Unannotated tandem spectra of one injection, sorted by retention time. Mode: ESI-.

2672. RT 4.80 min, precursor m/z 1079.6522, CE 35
M/Z	intensity (%)
1043.6752	100.00
999.6506	41.02
418.2079	8.20
677.3271	7.86
536.2499	7.20
981.6386	6.93
214.1183	5.05

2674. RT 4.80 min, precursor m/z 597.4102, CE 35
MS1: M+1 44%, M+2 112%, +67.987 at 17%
M/Z	intensity (%)
381.3722	100.00
227.7930	53.71
201.1708	47.43
561.6493	45.48
99.1362	45.33

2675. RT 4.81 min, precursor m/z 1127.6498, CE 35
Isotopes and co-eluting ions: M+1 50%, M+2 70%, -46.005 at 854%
M/Z	intensity (%)
1091.6757	100.00
1047.6445	36.21
745.4431	27.83
939.3010	25.42
878.0193	24.04
353.2013	23.74
744.2846	22.80
185.0751	19.46
212.8201	18.88
137.1686	17.40
181.0540	16.97
120.9751	15.89
117.8852	14.04

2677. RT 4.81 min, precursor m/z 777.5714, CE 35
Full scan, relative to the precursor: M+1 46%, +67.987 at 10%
M/Z	intensity (%)
731.5664	100.00
492.4149	32.59
474.4044	32.15
522.4250	19.35
425.2748	7.50
186.1234	4.74

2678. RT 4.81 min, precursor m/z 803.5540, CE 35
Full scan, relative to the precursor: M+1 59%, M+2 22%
M/Z	intensity (%)
803.5536	100.00
545.3350	39.01
124.0064	13.24
545.2877	1.92
513.3126	1.66

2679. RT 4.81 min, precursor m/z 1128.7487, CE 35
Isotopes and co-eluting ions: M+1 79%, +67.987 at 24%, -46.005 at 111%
M/Z	intensity (%)
1038.7169	100.00
1082.7428	31.05
497.3066	14.05
615.3481	13.15
1092.6783	10.99
770.4412	9.29
1020.7009	5.99
1048.6525	4.85

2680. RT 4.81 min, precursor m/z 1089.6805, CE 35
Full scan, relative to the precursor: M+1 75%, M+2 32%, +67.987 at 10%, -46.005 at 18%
M/Z	intensity (%)
1043.6757	100.00
999.6490	37.04
677.3332	6.52
983.2312	6.45
981.6338	5.69
558.4088	5.36
721.7548	5.17
536.2510	4.89
761.8358	4.87
1066.5000	4.79
1077.7170	4.77
228.0341	4.68

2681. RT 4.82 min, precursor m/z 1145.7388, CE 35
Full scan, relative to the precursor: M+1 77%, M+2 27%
M/Z	intensity (%)
1038.7178	100.00
1065.7341	33.62
1082.7445	31.10
1109.7607	15.32
497.3069	13.88
615.3479	10.99
1020.7122	8.65
770.4423	7.60
648.8818	5.75
469.4416	4.91
874.6473	4.89
809.2371	4.88
201.9404	4.80
409.8807	4.79
1030.7574	4.59
865.3245	4.59
206.0396	4.30
301.1325	4.05
162.1629	4.01

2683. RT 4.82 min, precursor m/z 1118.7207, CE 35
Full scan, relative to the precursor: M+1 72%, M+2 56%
M/Z	intensity (%)
1038.7170	100.00
1082.7433	33.72
615.3477	11.13
770.4425	10.42
497.3073	9.76
546.3259	4.54
1020.7070	4.19

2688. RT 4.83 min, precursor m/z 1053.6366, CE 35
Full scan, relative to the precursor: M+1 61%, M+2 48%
M/Z	intensity (%)
1017.6590	100.00
973.6335	33.59
418.2072	9.08
677.3278	8.90
536.2482	6.97
1053.6469	4.70
955.6221	4.57

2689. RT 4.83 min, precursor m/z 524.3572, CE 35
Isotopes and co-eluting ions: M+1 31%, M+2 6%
M/Z	intensity (%)
77.9945	100.00
112.9847	80.47
514.1494	79.30
420.4985	72.66
360.9460	68.75

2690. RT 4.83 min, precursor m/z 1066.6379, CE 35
M/Z	intensity (%)
1031.6696	100.00
1029.6611	63.13
987.6430	53.91
280.7482	26.54
329.2289	25.29
274.9461	23.63
228.7880	23.01
200.8493	22.23
127.0539	17.33

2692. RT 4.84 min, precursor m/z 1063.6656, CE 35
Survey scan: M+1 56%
M/Z	intensity (%)
1017.6587	100.00
973.6330	40.04
677.3301	7.48
691.0099	5.84
517.0627	5.80
404.1925	5.42
324.9091	5.04
249.9138	5.01
329.8174	4.75
326.3456	4.70
243.9543	4.47
309.7878	4.34

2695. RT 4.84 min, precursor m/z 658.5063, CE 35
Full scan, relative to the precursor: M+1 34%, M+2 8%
M/Z	intensity (%)
480.2953	100.00
612.3918	56.30
658.5068	44.41
269.2471	14.44
375.2373	13.54
462.2846	8.28
333.2447	7.57
280.2632	7.31
239.2369	6.45
283.2629	5.34

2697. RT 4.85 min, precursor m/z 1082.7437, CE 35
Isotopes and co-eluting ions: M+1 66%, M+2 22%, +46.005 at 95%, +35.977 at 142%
M/Z	intensity (%)
1038.7172	100.00
1082.7473	24.63
1044.6792	22.38
497.3067	15.09
615.3486	14.05
770.4436	11.42
1046.6785	9.42
1000.6546	6.94
546.3279	5.47
1038.5894	4.85
330.9960	4.42
421.8667	4.01

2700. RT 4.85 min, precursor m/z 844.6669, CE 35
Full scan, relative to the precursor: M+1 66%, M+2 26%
M/Z	intensity (%)
844.6664	100.00
96.9594	6.77
724.3234	3.19
633.7742	3.09
683.1572	3.05
590.4476	3.01
303.2736	2.91
463.1005	2.85
351.7122	2.83
158.9743	2.50
326.7292	2.49
204.8735	2.39
123.9209	2.33
125.8779	2.29
112.9883	1.89
94.0512	1.39

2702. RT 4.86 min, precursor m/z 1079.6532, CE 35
M/Z	intensity (%)
1043.6747	100.00
999.6495	32.32
1079.6525	8.72
677.3291	8.62
418.2068	6.42
721.3541	4.65
536.2506	4.12

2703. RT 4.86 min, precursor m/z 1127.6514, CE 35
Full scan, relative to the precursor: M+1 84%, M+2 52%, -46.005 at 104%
M/Z	intensity (%)
1091.6758	100.00
1047.6479	33.72
466.2070	12.32
550.2642	11.83
725.3279	11.24
203.0816	7.59
868.9012	7.19
658.1898	7.06
286.9176	6.35
368.9884	6.15
115.9869	4.81
122.1174	4.35

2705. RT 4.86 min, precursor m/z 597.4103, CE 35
M/Z	intensity (%)
400.0385	100.00
343.8429	95.77
135.0775	88.90
585.3831	85.25
359.7279	85.18
157.9411	84.48
508.9655	83.96
273.9475	83.71
538.1158	83.39
95.9165	80.18
164.1727	78.32
586.5945	77.16
217.2263	71.01
92.1165	66.39

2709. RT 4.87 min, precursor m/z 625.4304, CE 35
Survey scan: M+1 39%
M/Z	intensity (%)
267.2139	100.00
367.2948	71.83
311.2035	70.75
313.2189	44.65
257.2108	27.34
625.4321	26.83
279.2318	18.64
440.4170	14.37
323.3050	11.51
579.2556	9.11
236.1044	8.94
239.1819	8.66
345.1893	8.47
447.1585	8.21
131.0818	7.57
315.0599	6.84
284.9320	6.84
439.0169	6.56
392.7301	6.36
511.8558	6.35
187.0368	6.33
243.0868	6.29
115.9200	5.96
135.8888	5.95
242.8516	5.80
109.9430	5.79
117.9405	5.51
268.8965	5.38

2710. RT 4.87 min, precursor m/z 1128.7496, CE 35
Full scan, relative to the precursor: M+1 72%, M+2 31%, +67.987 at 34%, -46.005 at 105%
M/Z	intensity (%)
1038.7181	100.00
1092.6798	74.85
1082.7430	34.06
1065.6578	27.93
1048.6515	18.43
615.3466	12.62
497.3067	12.52
770.4420	8.11
1021.6371	7.50
466.2083	6.84
536.2505	5.06
164.0713	4.74
1010.6768	4.50
722.9222	4.48
285.1904	4.18
617.5836	4.06

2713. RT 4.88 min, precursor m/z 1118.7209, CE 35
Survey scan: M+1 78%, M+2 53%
M/Z	intensity (%)
1038.7167	100.00
1082.7432	41.21
770.4418	14.49
497.3065	13.26
615.3483	11.52
1020.7081	4.64

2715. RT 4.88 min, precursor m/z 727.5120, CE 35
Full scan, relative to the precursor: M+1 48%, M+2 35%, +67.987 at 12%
M/Z	intensity (%)
691.5406	100.00
727.5179	74.07
462.4079	41.65
480.4184	40.84
510.4287	11.19
397.2464	10.99
116.0719	9.72
168.1142	8.18
519.4169	4.82
186.1246	4.21
705.8401	4.00

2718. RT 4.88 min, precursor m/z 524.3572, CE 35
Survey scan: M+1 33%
M/Z	intensity (%)
354.1085	100.00
341.7921	95.80
322.7598	87.21
85.0793	84.57
508.6695	82.42
110.9058	82.32
252.1747	82.08
76.8718	81.05
185.0214	77.49

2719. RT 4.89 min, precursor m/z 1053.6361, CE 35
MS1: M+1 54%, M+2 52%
M/Z	intensity (%)
1017.6592	100.00
973.6343	32.98
1053.6376	9.03
530.4703	8.15
319.2708	6.34
313.7784	6.24
350.0367	6.21
307.7069	6.14
242.8515	5.37
209.0693	4.92
159.9702	4.67
134.8804	4.35

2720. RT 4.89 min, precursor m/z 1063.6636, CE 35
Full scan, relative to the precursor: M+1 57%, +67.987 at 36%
M/Z	intensity (%)
1017.6600	100.00
973.6335	23.73
700.4730	10.78
446.6880	10.11
285.7906	9.27
221.7609	9.21
209.7932	8.25
181.8443	7.79

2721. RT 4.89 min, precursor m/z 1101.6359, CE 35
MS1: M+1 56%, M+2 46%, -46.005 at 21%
M/Z	intensity (%)
1065.6593	100.00
1021.6334	33.37
536.2485	14.64
466.2079	8.45
769.3541	7.35
1003.6226	6.21
725.3290	6.07
203.0808	5.25

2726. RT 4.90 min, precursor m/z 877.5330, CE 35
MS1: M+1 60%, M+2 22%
M/Z	intensity (%)
158.9746	100.00
100.9329	64.21
115.9200	45.04
788.3506	7.18
665.4492	6.76
825.0276	6.44
464.7423	5.99
183.1604	5.91
179.0487	5.75
169.8497	4.35
114.1473	4.29

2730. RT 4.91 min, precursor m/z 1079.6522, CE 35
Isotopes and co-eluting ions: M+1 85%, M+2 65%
M/Z	intensity (%)
1043.6744	100.00
999.6494	32.52
418.2080	10.57
1079.6536	7.17
1033.6807	5.69
981.6419	5.59
677.3280	5.56
536.2523	4.95

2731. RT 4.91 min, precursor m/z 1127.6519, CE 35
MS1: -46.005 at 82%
M/Z	intensity (%)
1091.6759	100.00
1047.6501	30.74
536.2499	14.32
466.2070	6.88
725.3270	6.25
203.0815	6.07
580.2769	5.29

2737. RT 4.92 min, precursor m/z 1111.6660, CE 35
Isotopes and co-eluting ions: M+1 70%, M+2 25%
M/Z	intensity (%)
1065.6595	100.00
1021.6331	25.10
536.2502	15.72
725.3292	6.53
203.0809	4.93
769.3563	4.57
466.2086	4.21
991.6218	4.03

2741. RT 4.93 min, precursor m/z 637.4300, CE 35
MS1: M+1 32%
M/Z	intensity (%)
637.4298	100.00
112.9849	78.37
141.0635	73.24
142.0410	69.24
134.0219	68.55
165.9720	67.68
262.1262	66.65

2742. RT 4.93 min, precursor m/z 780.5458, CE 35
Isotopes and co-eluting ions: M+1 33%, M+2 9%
M/Z	intensity (%)
780.5396	100.00
618.4865	17.21
717.5513	16.36
430.4214	12.07
241.0107	11.67
387.0980	10.17
403.6566	9.69
242.0480	8.77
124.8854	7.24
171.0557	7.21
119.8614	6.88
87.0393	4.34

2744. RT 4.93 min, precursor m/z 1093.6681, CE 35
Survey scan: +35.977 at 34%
M/Z	intensity (%)
1057.6910	100.00
1013.6647	37.60
418.2077	11.78
691.3427	9.21
550.2654	6.67
1093.6683	5.17
214.1185	4.41
995.6537	4.31

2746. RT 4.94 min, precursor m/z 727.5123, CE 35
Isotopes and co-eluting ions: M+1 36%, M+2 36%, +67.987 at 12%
M/Z	intensity (%)
691.5409	100.00
727.5179	56.20
462.4078	34.30
480.4188	32.79
116.0717	7.10
112.9857	5.77
510.4295	4.97
504.9453	4.14
103.9464	4.06

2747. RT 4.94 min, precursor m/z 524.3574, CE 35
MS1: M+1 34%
M/Z	intensity (%)
173.4071	100.00
147.3182	44.26
147.3074	43.04
147.2983	25.17
147.3268	20.32
147.3359	18.96
147.2895	17.05
262.7200	12.95
120.2654	12.87
327.2114	12.52
196.5633	12.29
156.5153	11.98
139.5060	11.90
138.8914	11.74
105.4466	11.62
113.4808	11.50
109.4878	11.49
124.8143	11.30
97.1686	11.16

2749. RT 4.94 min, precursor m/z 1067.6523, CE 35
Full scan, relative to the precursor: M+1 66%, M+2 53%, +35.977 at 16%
M/Z	intensity (%)
1031.6757	100.00
987.6494	38.21
418.2075	11.85
550.2653	9.28
691.3439	8.94
1067.6508	5.11
969.6396	4.30

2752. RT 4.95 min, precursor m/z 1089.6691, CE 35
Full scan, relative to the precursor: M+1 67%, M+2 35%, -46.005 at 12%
M/Z	intensity (%)
1043.6586	100.00
999.6479	8.10
697.3310	4.97
711.4800	4.70
914.5939	4.03

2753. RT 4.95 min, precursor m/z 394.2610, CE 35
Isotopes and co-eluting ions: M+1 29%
M/Z	intensity (%)
116.0498	100.00
191.9455	16.88
113.9753	10.46
259.9704	9.61
240.7445	9.17
70.0801	8.48

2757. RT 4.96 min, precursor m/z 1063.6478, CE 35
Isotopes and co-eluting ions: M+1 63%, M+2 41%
M/Z	intensity (%)
1017.6404	100.00
685.4677	5.03
556.4089	4.93
554.2366	4.39
365.1595	4.03

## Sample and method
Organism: Homo sapiens
Acquired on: Obitrap ID-X Tribrid
Material: tibial bone
Time: 872 days post-mortem
Decomposition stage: Skeletonised
Clinical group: deceased body donor
Method: HILIC, negative ESI, metabolomics
Study: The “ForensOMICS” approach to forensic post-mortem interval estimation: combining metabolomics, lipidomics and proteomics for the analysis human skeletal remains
